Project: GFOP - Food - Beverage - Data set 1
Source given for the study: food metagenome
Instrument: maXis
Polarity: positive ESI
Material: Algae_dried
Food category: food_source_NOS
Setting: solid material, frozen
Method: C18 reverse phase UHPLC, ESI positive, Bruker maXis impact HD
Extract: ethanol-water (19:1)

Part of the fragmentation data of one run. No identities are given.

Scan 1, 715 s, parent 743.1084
strong (>30%): 686.802 687.136 687.472 687.806
medium (5-30%): 688.136
weak (<5%): 688.472

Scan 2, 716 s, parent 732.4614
strong (>30%): 686.802 687.136 687.472 687.806 730.492
medium (5-30%): 688.141 706.487 730.157 730.829
weak (<5%): 706.818

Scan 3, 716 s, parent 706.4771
strong (>30%): 686.802 687.138 687.471 706.484
medium (5-30%): 687.806 688.141
weak (<5%): 688.475

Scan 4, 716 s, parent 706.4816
strong (>30%): 686.803 687.137 687.472 706.484
medium (5-30%): 687.807 688.144
weak (<5%): 688.481

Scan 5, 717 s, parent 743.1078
strong (>30%): 686.803 687.137 687.471 687.806
medium (5-30%): 688.141
weak (<5%): 688.483

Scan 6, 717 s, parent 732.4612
strong (>30%): 686.804 687.138 687.473 687.807 730.157 730.493
medium (5-30%): 688.134 706.484 706.819 730.827

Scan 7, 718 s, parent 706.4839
strong (>30%): 686.803 687.138 687.472 706.485
medium (5-30%): 687.808 688.139
weak (<5%): 438.290 447.296 496.334 679.464

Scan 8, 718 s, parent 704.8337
strong (>30%): 686.804 687.138 687.473
medium (5-30%): 380.244 438.291 447.295 467.311 679.461 687.805
weak (<5%): 467.814

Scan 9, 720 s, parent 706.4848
strong (>30%): 706.485
medium (5-30%): 686.803 687.138 687.473
weak (<5%): 409.269 438.291 467.311 496.331 679.463 687.806

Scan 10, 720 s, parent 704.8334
strong (>30%): 686.803 687.138 687.473
medium (5-30%): 409.269 438.292 447.294 467.309 496.332 525.350 679.463

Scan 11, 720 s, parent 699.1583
strong (>30%): 438.290 467.312 696.134 696.470 696.804 697.137
medium (5-30%): 409.268 447.293 496.330 525.353

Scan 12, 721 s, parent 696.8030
strong (>30%): 409.270 438.289 467.311 496.332 696.803
medium (5-30%): 380.246 389.252 438.791 447.295 525.348
